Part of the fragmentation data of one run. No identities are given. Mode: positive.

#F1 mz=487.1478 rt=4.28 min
43.0636 4
131.1435 4
132.0980 4
258.0773 12
329.0555 8
356.0417 19
379.1084 8
427.1174 100
449.9533 8
477.1923 12

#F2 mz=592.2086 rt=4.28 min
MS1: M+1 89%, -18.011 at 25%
158.8888 6
167.0822 6
170.0746 6
225.2152 6
238.8981 6
427.1174 36
461.1053 100
479.1222 12
487.1909 12
592.2050 24

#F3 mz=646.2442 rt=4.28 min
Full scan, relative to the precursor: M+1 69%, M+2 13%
67.0173 4
116.0529 4
497.1240 9
515.1356 100
542.0060 9
573.7799 9
580.6848 9
586.1058 9
586.2385 9
646.2371 18

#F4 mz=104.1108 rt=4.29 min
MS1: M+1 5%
44.0514 33
45.0363 33
58.0672 72
59.0750 6
60.0827 100
104.1108 9

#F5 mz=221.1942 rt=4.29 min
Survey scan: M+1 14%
60.0827 4
104.1093 100

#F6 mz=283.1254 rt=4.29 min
60.0805 4
74.0653 3
98.9761 14
104.1108 100
112.0651 4
156.9725 2
184.0926 21
194.0828 2
202.0972 2
242.0975 6

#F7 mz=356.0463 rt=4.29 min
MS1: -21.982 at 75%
72.0187 5
98.9775 21
183.0054 5
200.9839 7
201.9873 5
214.9643 7
256.9745 100
274.9848 9
308.0315 12
315.0938 7

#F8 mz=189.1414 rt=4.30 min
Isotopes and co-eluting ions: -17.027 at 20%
60.0577 14
70.0655 100
98.9776 4
106.9666 8
112.0935 3
118.0677 2
119.0731 3
130.0916 4

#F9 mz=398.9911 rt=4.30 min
98.9790 9
111.0470 7
180.9902 9
214.9604 9
253.9738 12
256.9725 89
268.0243 20
270.0389 9
286.0379 100
358.0656 12

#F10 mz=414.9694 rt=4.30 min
98.9776 5
214.9604 3
243.0499 5
245.0324 4
256.9748 100
270.0528 6
274.9851 4
312.0704 6
314.0696 11
357.1301 5

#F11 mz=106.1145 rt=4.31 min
43.0379 9
44.0524 17
45.0590 26
47.0406 17
58.0673 92
59.0707 26
60.0839 100
61.0881 26
62.0917 17
106.1151 34

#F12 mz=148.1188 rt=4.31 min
44.0524 15
45.0344 100
57.0671 7
58.0651 22
60.0817 29
61.0837 7
62.9775 15
86.0976 15
89.0434 15
104.0894 15

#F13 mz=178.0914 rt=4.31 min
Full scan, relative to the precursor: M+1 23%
45.0316 4
54.0339 4
88.0239 8
119.0885 8
122.0590 8
132.0820 19
134.1022 8
150.0551 8
160.0781 11
178.0921 100

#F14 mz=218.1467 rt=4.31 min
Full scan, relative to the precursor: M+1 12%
57.0352 3
60.0817 3
85.0316 100

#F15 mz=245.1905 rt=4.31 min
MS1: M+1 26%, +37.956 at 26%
57.0342 2
60.0839 7
67.9849 6
80.0513 3
85.0303 100
102.0122 2
102.9712 8
104.1080 52
144.1054 2
190.0204 3

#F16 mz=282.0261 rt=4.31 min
82.9849 4
97.0340 4
98.9790 100
99.0825 4
104.1109 8
112.0072 27
138.0299 20
156.0023 10
240.9882 30
270.0597 6

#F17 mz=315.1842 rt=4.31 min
69.0715 3
98.9776 28
104.1109 100
173.0717 3
198.9808 3
199.9911 3
214.9522 3
225.1142 3
253.1100 3
256.9703 16

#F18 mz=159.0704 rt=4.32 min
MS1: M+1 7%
41.0550 3
54.9875 41
71.9532 13
85.0355 7
98.9791 100
115.0590 10
117.0620 10
130.0740 7
132.0901 7
142.0663 7

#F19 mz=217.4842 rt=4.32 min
57.0352 3
60.0817 5
85.0303 100

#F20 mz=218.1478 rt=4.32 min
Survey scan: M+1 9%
57.0352 2
60.0828 3
85.0316 100

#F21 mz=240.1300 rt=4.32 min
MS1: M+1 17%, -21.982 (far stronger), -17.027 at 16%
57.0363 2
60.0828 2
85.0316 100
144.1088 3

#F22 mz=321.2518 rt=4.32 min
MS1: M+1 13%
60.0828 3
98.9791 3
104.1095 100

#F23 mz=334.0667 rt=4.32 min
43.9657 8
70.0667 16
98.8714 8
98.9791 24
104.1109 100
130.0660 8
147.0848 16
154.9089 8
176.0761 42
257.9783 16

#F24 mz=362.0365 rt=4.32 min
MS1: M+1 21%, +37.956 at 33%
98.9763 28
154.9421 28
169.0226 28
170.0547 28
172.9442 71
214.9625 100
260.9688 71
269.9697 43
270.9774 43
302.1602 43

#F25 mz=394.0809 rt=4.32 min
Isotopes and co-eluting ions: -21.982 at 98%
67.0404 25
132.8422 25
138.9793 25
176.0761 50
236.0851 75
252.0580 75
309.0761 50
312.0729 100
330.0944 50
394.0822 50

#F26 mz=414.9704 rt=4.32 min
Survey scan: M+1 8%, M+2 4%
98.9791 10
172.9442 4
192.9745 4
214.9605 7
256.9748 100
270.0598 10
274.9851 14
289.0359 7
312.0655 10
314.0697 10

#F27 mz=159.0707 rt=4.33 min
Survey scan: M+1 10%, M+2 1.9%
54.9875 31
56.9663 3
71.9544 19
85.0316 6
98.9777 100
115.0620 8
116.0546 6
117.0651 8
130.0676 8
132.0917 6

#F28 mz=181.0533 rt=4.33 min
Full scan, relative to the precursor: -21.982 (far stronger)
54.9865 7
71.9532 3
98.9777 100

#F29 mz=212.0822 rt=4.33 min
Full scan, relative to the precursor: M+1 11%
54.9865 3
98.9791 24
126.0426 5
166.0757 12
167.0824 27
168.0921 4
170.0309 6
171.0384 3
197.0566 6
212.0814 100

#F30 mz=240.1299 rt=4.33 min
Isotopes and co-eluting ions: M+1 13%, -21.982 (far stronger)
56.9673 9
98.9777 42
99.9827 9
125.0332 9
126.0426 9
166.0775 19
167.0806 23
168.0976 9
170.0309 14
212.0793 100

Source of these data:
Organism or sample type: Homo sapiens
Mass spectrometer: ABI Sciex 6600 TripleTOF
Genotype: wild type
Strain: MCF-7
Material: breast cancer cells
Sample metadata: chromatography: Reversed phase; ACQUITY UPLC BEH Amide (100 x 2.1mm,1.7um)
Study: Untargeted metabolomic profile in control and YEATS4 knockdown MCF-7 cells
